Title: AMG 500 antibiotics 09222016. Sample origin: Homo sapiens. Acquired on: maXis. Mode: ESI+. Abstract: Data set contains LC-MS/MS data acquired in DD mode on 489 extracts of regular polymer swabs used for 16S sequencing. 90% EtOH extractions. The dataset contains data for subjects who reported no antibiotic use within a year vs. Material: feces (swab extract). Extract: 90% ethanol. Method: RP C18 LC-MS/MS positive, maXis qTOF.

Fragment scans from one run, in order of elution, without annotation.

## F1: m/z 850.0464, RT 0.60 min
808.0034 ... 1000 | 850.0457 ... 279 | 675.9794 ... 205 | 809.0070 ... 155 | 245.9364 ... 135 | 328.9752 ... 87 | 248.9165 ... 80 | 810.0143 ... 74 | 250.9111 ... 66 | 212.9147 ... 59 | 266.9245 ... 53 | 319.9374 ... 53 | 247.9312 ... 52 | 635.9675 ... 52 | 320.9244 ... 50 | 411.9467 ... 50 | 246.8983 ... 48 | 484.8233 ... 47

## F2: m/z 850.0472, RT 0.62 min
807.9999 ... 1000 | 809.0054 ... 175 | 245.9361 ... 119 | 246.9270 ... 95 | 675.9830 ... 92 | 247.9315 ... 79 | 850.0594 ... 62 | 655.9777 ... 58 | 227.9223 ... 56 | 248.9209 ... 52 | 319.9512 ... 47 | 175.9870 ... 43 | 234.9691 ... 39 | 183.9547 ... 38 | 359.9508 ... 37 | 228.9093 ... 34 | 695.9687 ... 31 | 150.9818 ... 31

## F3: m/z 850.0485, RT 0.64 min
807.9973 ... 1000 | 809.0015 ... 187 | 850.0400 ... 138 | 676.9796 ... 59 | 675.9843 ... 58 | 563.9519 ... 51 | 543.9553 ... 46 | 266.9253 ... 37 | 248.9178 ... 36 | 236.9619 ... 30

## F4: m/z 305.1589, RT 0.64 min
305.1574 ... 1000 | 111.1146 ... 131 | 303.1465 ... 98 | 162.9806 ... 85 | 202.1138 ... 74 | 258.1194 ... 74 | 131.0140 ... 69 | 303.1986 ... 69 | 197.0887 ... 66 | 270.1937 ... 61 | 114.0539 ... 58 | 136.0117 ... 57 | 203.0030 ... 57 | 233.0836 ... 57 | 218.0754 ... 55 | 261.1438 ... 54 | 98.0317 ... 52 | 188.0434 ... 52

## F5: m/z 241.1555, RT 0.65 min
241.1542 ... 1000 | 223.1418 ... 72 | 206.0086 ... 69 | 239.0818 ... 67 | 128.0744 ... 66 | 149.0568 ... 64 | 205.2054 ... 62 | 86.0604 ... 61 | 162.9006 ... 61 | 224.1624 ... 59 | 90.0630 ... 58 | 117.0544 ... 58 | 175.9984 ... 58 | 177.1710 ... 58 | 181.1568 ... 56 | 215.1811 ... 56 | 107.0689 ... 54 | 134.0880 ... 53

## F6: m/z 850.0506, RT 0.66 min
807.9987 ... 1000 | 675.9798 ... 156 | 850.0432 ... 125 | 809.0040 ... 87 | 246.9184 ... 76 | 245.9349 ... 74 | 175.9934 ... 74 | 248.9169 ... 63 | 563.9744 ... 48 | 655.9699 ... 45 | 243.9444 ... 39 | 431.9446 ... 36 | 289.9471 ... 35 | 319.9291 ... 33

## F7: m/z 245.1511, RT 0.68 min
245.1503 ... 1000 | 114.0560 ... 76 | 118.0865 ... 76 | 98.0617 ... 72 | 121.0262 ... 63 | 128.0332 ... 57 | 174.1119 ... 54 | 181.1291 ... 54 | 87.0982 ... 49 | 95.0830 ... 49 | 231.9942 ... 46 | 177.0032 ... 44 | 187.0600 ... 44 | 84.0453 ... 40 | 140.0717 ... 40 | 140.0445 ... 37 | 124.1087 ... 35

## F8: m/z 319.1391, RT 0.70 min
319.1387 ... 1000 | 303.0775 ... 81 | 173.1299 ... 74 | 242.9444 ... 74 | 258.1655 ... 74 | 216.0620 ... 70 | 299.9801 ... 68 | 207.0528 ... 67 | 122.0831 ... 65 | 189.1656 ... 65 | 201.0792 ... 65 | 274.1457 ... 65 | 223.1409 ... 63 | 235.9974 ... 61 | 199.0852 ... 59 | 279.0387 ... 59 | 227.1954 ... 57 | 290.9737 ... 52

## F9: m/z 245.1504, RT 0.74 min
245.1526 ... 1000 | 90.0540 ... 132 | 142.0275 ... 96 | 143.9921 ... 91 | 171.0138 ... 88 | 100.0755 ... 86 | 226.1784 ... 83 | 113.0358 ... 76 | 84.9577 ... 74 | 93.0123 ... 71 | 139.0822 ... 71 | 84.0782 ... 69 | 111.0763 ... 69 | 204.9794 ... 69 | 85.0272 ... 64 | 130.0515 ... 56 | 149.0127 ... 56 | 184.1743 ... 56

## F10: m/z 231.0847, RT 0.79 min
231.0837 ... 1000 | 212.0939 ... 48 | 204.0889 ... 42 | 229.1474 ... 42 | 179.1443 ... 38 | 84.0915 ... 35 | 90.0869 ... 34 | 202.0111 ... 34 | 135.9709 ... 32 | 166.0573 ... 32 | 213.1498 ... 31 | 148.9903 ... 29 | 180.0243 ... 29 | 223.9036 ... 29 | 97.9934 ... 28 | 207.0214 ... 27 | 91.0539 ... 26 | 119.9485 ... 26

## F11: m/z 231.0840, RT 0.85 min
231.0856 ... 1000 | 185.0997 ... 135 | 83.0360 ... 103 | 96.0888 ... 103 | 140.1076 ... 103 | 158.0170 ... 100 | 136.9869 ... 95 | 101.0236 ... 92 | 118.0851 ... 92 | 149.1282 ... 92 | 141.0558 ... 90 | 190.9648 ... 82 | 136.0378 ... 79 | 148.9741 ... 77 | 173.0785 ... 77 | 212.9944 ... 77 | 153.9510 ... 71 | 125.0260 ... 66

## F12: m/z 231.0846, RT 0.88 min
231.0837 ... 1000 | 123.1138 ... 61 | 149.0989 ... 61 | 85.0993 ... 56 | 113.0627 ... 56 | 184.1048 ... 56 | 186.0261 ... 54 | 189.0838 ... 53 | 84.0816 ... 50 | 212.0980 ... 50 | 117.9959 ... 49 | 85.0319 ... 48 | 194.1010 ... 46 | 130.0491 ... 42 | 81.0682 ... 39 | 213.0067 ... 38 | 191.0255 ... 35 | 213.1102 ... 34
